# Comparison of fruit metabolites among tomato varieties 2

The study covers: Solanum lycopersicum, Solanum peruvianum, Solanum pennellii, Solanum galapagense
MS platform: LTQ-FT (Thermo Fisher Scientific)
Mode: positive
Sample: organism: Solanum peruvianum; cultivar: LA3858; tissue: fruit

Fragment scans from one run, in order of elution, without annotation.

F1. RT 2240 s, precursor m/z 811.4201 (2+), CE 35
m/z=666.181 h=126
m/z=680.273 h=448
m/z=680.892 h=103
m/z=723.010 h=135
m/z=728.119 h=45
m/z=736.810 h=999
m/z=737.569 h=267
m/z=788.470 h=230
m/z=793.696 h=69
m/z=1065.539 h=43
m/z=1066.500 h=60
m/z=1164.660 h=86
m/z=1165.575 h=142
m/z=1166.575 h=45
m/z=1222.598 h=76

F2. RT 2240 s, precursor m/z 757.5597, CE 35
m/z=322.955 h=371
m/z=374.209 h=268
m/z=378.291 h=203
m/z=409.244 h=174
m/z=411.381 h=92
m/z=445.165 h=95
m/z=478.291 h=318
m/z=494.284 h=703
m/z=496.292 h=545
m/z=497.393 h=999
m/z=499.195 h=144
m/z=500.407 h=731
m/z=503.445 h=650
m/z=518.427 h=739
m/z=574.357 h=102
m/z=595.491 h=460
m/z=628.330 h=262
m/z=645.431 h=265
m/z=659.341 h=83
m/z=697.361 h=245
m/z=720.950 h=360
m/z=738.591 h=258

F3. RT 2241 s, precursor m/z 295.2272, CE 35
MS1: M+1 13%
m/z=259.174 h=45
m/z=277.222 h=999

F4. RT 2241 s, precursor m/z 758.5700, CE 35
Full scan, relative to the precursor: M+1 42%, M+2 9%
m/z=477.385 h=310
m/z=478.584 h=297
m/z=496.549 h=999
m/z=497.538 h=62
m/z=502.307 h=972
m/z=573.454 h=66
m/z=575.788 h=52
m/z=660.052 h=398

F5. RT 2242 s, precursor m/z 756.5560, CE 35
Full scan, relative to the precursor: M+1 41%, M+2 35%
m/z=265.083 h=55
m/z=457.107 h=55
m/z=475.553 h=363
m/z=478.418 h=999
m/z=496.490 h=771
m/z=500.380 h=733
m/z=502.721 h=86
m/z=504.487 h=91
m/z=573.514 h=187
m/z=620.974 h=60
m/z=695.586 h=226
m/z=698.108 h=198
m/z=737.232 h=52
m/z=738.202 h=451
m/z=738.828 h=117

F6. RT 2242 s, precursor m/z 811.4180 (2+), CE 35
m/z=666.165 h=118
m/z=666.906 h=42
m/z=680.192 h=489
m/z=681.007 h=168
m/z=722.805 h=181
m/z=723.516 h=57
m/z=736.784 h=999
m/z=737.491 h=329
m/z=788.522 h=194
m/z=794.101 h=69
m/z=995.459 h=40
m/z=1065.501 h=52
m/z=1066.562 h=90
m/z=1164.496 h=85
m/z=1165.503 h=168
m/z=1166.449 h=62
m/z=1222.522 h=90

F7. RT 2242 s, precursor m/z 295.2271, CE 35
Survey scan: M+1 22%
m/z=171.109 h=45
m/z=249.232 h=47
m/z=277.174 h=999

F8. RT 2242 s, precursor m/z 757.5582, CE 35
m/z=349.282 h=87
m/z=441.344 h=240
m/z=476.415 h=133
m/z=477.157 h=171
m/z=478.522 h=425
m/z=496.306 h=982
m/z=497.445 h=999
m/z=501.517 h=510
m/z=518.132 h=379
m/z=574.680 h=386
m/z=577.190 h=212
m/z=625.516 h=178
m/z=628.119 h=299
m/z=657.315 h=59
m/z=659.595 h=267
m/z=695.102 h=73
m/z=699.215 h=236
m/z=721.487 h=150
m/z=738.644 h=666
m/z=739.369 h=228
m/z=740.008 h=225
m/z=749.442 h=373

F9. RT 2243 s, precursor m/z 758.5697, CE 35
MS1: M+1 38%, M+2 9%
m/z=419.075 h=131
m/z=476.243 h=56
m/z=477.729 h=892
m/z=495.948 h=999
m/z=496.774 h=437
m/z=501.874 h=241
m/z=502.501 h=518
m/z=522.512 h=141
m/z=575.252 h=83

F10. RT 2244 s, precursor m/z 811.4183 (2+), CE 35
m/z=666.265 h=143
m/z=680.252 h=488
m/z=681.013 h=211
m/z=723.021 h=136
m/z=728.283 h=52
m/z=736.760 h=999
m/z=737.486 h=317
m/z=788.535 h=273
m/z=793.721 h=135
m/z=995.479 h=46
m/z=1065.396 h=49
m/z=1066.526 h=76
m/z=1164.502 h=66
m/z=1165.617 h=221
m/z=1166.583 h=76
m/z=1222.536 h=105

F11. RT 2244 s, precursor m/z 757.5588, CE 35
m/z=253.084 h=405
m/z=446.137 h=211
m/z=448.161 h=404
m/z=456.748 h=224
m/z=471.216 h=223
m/z=478.537 h=455
m/z=479.308 h=211
m/z=480.077 h=165
m/z=489.182 h=140
m/z=496.240 h=564
m/z=497.496 h=199
m/z=500.524 h=999
m/z=501.497 h=577
m/z=520.096 h=175
m/z=569.554 h=261
m/z=593.027 h=165
m/z=671.327 h=141
m/z=684.107 h=475
m/z=713.234 h=276
m/z=724.686 h=251
m/z=739.080 h=176
m/z=740.402 h=419

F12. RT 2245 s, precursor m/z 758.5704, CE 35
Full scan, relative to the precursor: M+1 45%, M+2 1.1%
m/z=422.212 h=48
m/z=478.417 h=999
m/z=496.159 h=913
m/z=502.445 h=646
m/z=519.382 h=118
m/z=559.112 h=95
m/z=573.462 h=69
m/z=575.542 h=90
m/z=600.083 h=132
m/z=668.813 h=107
m/z=740.515 h=76

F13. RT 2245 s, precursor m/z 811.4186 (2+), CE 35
m/z=666.168 h=133
m/z=666.839 h=59
m/z=680.239 h=466
m/z=681.025 h=148
m/z=722.834 h=147
m/z=723.475 h=55
m/z=728.547 h=53
m/z=736.772 h=999
m/z=737.458 h=385
m/z=788.477 h=205
m/z=793.646 h=101
m/z=1065.490 h=56
m/z=1066.460 h=70
m/z=1164.513 h=89
m/z=1165.540 h=202
m/z=1166.569 h=67
m/z=1222.494 h=89

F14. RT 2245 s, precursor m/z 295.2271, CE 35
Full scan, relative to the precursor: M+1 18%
m/z=171.019 h=53
m/z=259.247 h=51
m/z=277.209 h=999

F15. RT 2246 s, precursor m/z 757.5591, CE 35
m/z=350.182 h=205
m/z=445.498 h=195
m/z=478.388 h=892
m/z=479.412 h=615
m/z=496.358 h=630
m/z=497.291 h=733
m/z=501.460 h=219
m/z=503.562 h=290
m/z=517.826 h=296
m/z=518.467 h=169
m/z=529.396 h=490
m/z=609.063 h=283
m/z=677.303 h=89
m/z=739.113 h=312
m/z=739.763 h=493
m/z=745.982 h=999

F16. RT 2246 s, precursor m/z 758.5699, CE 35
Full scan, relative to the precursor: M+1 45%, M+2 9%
m/z=423.322 h=707
m/z=478.338 h=740
m/z=496.325 h=906
m/z=502.408 h=999
m/z=520.008 h=126
m/z=543.651 h=543
m/z=573.484 h=271
m/z=575.312 h=332
m/z=619.296 h=200
m/z=695.216 h=519

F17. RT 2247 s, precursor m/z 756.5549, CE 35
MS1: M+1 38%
m/z=279.280 h=65
m/z=419.188 h=116
m/z=476.738 h=82
m/z=478.398 h=303
m/z=496.500 h=999
m/z=500.458 h=769
m/z=502.388 h=111
m/z=517.718 h=147
m/z=520.328 h=397
m/z=553.361 h=567
m/z=571.708 h=170
m/z=573.449 h=116
m/z=597.248 h=322
m/z=708.535 h=136
m/z=713.216 h=59

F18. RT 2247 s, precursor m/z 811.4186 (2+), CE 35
m/z=666.438 h=128
m/z=680.401 h=682
m/z=722.985 h=184
m/z=728.170 h=66
m/z=736.793 h=999
m/z=737.507 h=347
m/z=788.552 h=229
m/z=793.508 h=134
m/z=794.254 h=42
m/z=802.324 h=44
m/z=1065.535 h=56
m/z=1066.503 h=86
m/z=1164.479 h=62
m/z=1165.509 h=223
m/z=1166.581 h=66
m/z=1221.636 h=55
m/z=1222.588 h=98

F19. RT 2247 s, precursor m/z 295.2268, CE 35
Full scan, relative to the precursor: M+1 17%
m/z=249.193 h=46
m/z=259.286 h=42
m/z=277.182 h=999

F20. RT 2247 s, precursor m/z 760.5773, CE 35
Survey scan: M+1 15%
m/z=238.286 h=377
m/z=281.040 h=66
m/z=308.727 h=95
m/z=429.065 h=103
m/z=480.122 h=254
m/z=497.431 h=293
m/z=498.325 h=587
m/z=504.233 h=999
m/z=507.577 h=45
m/z=522.579 h=393
m/z=575.353 h=607
m/z=581.455 h=61
m/z=613.156 h=66
m/z=616.343 h=156
m/z=619.528 h=351
m/z=688.363 h=66
m/z=710.354 h=130
m/z=737.330 h=306

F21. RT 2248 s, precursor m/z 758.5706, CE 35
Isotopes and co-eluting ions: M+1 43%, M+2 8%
m/z=422.079 h=109
m/z=478.340 h=607
m/z=496.381 h=999
m/z=500.339 h=199
m/z=502.121 h=738
m/z=520.453 h=78
m/z=573.444 h=189
m/z=575.541 h=145
m/z=602.689 h=46

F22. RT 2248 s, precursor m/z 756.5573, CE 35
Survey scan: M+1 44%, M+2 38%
m/z=279.839 h=77
m/z=474.105 h=96
m/z=478.284 h=543
m/z=496.376 h=999
m/z=500.256 h=975
m/z=502.269 h=83
m/z=518.173 h=222
m/z=520.198 h=300
m/z=573.455 h=293
m/z=597.069 h=145
m/z=615.689 h=114
m/z=695.409 h=215
m/z=717.818 h=196

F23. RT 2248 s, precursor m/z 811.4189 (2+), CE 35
m/z=666.265 h=117
m/z=666.991 h=58
m/z=679.888 h=89
m/z=680.494 h=603
m/z=722.776 h=148
m/z=723.614 h=53
m/z=728.112 h=48
m/z=736.785 h=999
m/z=737.459 h=381
m/z=788.439 h=241
m/z=793.581 h=120
m/z=995.435 h=44
m/z=1065.446 h=51
m/z=1066.450 h=75
m/z=1164.412 h=73
m/z=1165.560 h=237
m/z=1166.555 h=51
m/z=1221.479 h=40
m/z=1222.533 h=79

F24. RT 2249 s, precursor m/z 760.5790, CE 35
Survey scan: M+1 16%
m/z=266.021 h=56
m/z=306.245 h=260
m/z=320.203 h=76
m/z=359.053 h=118
m/z=385.339 h=55
m/z=479.323 h=392
m/z=480.461 h=68
m/z=496.229 h=149
m/z=497.283 h=166
m/z=498.174 h=178
m/z=502.555 h=122
m/z=504.439 h=336
m/z=540.254 h=96
m/z=548.495 h=86
m/z=553.843 h=510
m/z=561.127 h=97
m/z=575.524 h=999
m/z=631.378 h=252
m/z=652.199 h=92
m/z=671.573 h=77
m/z=724.704 h=89
m/z=742.127 h=98

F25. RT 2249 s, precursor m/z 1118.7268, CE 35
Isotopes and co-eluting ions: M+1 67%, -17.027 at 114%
m/z=429.439 h=132
m/z=449.148 h=539
m/z=485.268 h=132
m/z=510.087 h=461
m/z=577.191 h=243
m/z=598.545 h=153
m/z=609.173 h=211
m/z=610.366 h=999
m/z=666.299 h=359
m/z=681.494 h=100
m/z=682.436 h=638
m/z=793.780 h=296
m/z=857.901 h=355
m/z=956.189 h=349
m/z=989.547 h=90
m/z=1060.825 h=560
m/z=1086.479 h=281
m/z=1100.905 h=604

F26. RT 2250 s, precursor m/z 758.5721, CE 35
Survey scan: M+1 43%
m/z=429.177 h=394
m/z=478.390 h=330
m/z=496.430 h=876
m/z=502.494 h=999
m/z=554.566 h=69
m/z=575.353 h=428
m/z=740.520 h=126

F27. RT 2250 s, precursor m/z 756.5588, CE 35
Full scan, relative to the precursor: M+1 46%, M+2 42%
m/z=344.299 h=66
m/z=443.226 h=99
m/z=444.311 h=67
m/z=476.444 h=130
m/z=478.403 h=195
m/z=496.501 h=344
m/z=500.274 h=999
m/z=502.418 h=73
m/z=503.873 h=53
m/z=518.299 h=123
m/z=520.454 h=67
m/z=545.393 h=43
m/z=573.679 h=195
m/z=709.977 h=47
m/z=720.386 h=176
m/z=738.383 h=127

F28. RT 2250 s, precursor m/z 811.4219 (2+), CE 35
m/z=666.509 h=147
m/z=680.263 h=461
m/z=680.973 h=182
m/z=722.903 h=142
m/z=728.097 h=45
m/z=736.770 h=999
m/z=737.430 h=375
m/z=738.035 h=53
m/z=788.510 h=237
m/z=793.370 h=71
m/z=794.159 h=47
m/z=995.449 h=41
m/z=1066.473 h=74
m/z=1164.535 h=108
m/z=1165.546 h=197
m/z=1166.595 h=67
m/z=1221.403 h=48
m/z=1222.549 h=87

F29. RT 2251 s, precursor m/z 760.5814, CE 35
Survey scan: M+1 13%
m/z=319.192 h=230
m/z=359.159 h=104
m/z=374.303 h=117
m/z=395.443 h=90
m/z=401.019 h=294
m/z=418.399 h=182
m/z=469.535 h=235
m/z=496.264 h=164
m/z=497.364 h=278
m/z=498.300 h=702
m/z=502.819 h=84
m/z=504.576 h=279
m/z=522.416 h=712
m/z=547.358 h=318
m/z=575.522 h=999
m/z=588.658 h=99
m/z=635.474 h=187
m/z=657.401 h=238
m/z=659.336 h=250
m/z=701.633 h=807
m/z=705.851 h=270
m/z=721.850 h=119

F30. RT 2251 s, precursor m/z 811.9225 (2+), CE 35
m/z=666.174 h=63
m/z=666.973 h=102
m/z=679.904 h=107
m/z=680.827 h=601
m/z=722.774 h=45
m/z=723.486 h=116
m/z=736.752 h=405
m/z=737.469 h=999
m/z=738.381 h=63
m/z=789.010 h=263
m/z=794.176 h=138
m/z=1066.468 h=58
m/z=1067.509 h=43
m/z=1164.487 h=71
m/z=1165.543 h=130
m/z=1166.486 h=170
m/z=1222.591 h=53
m/z=1223.594 h=72
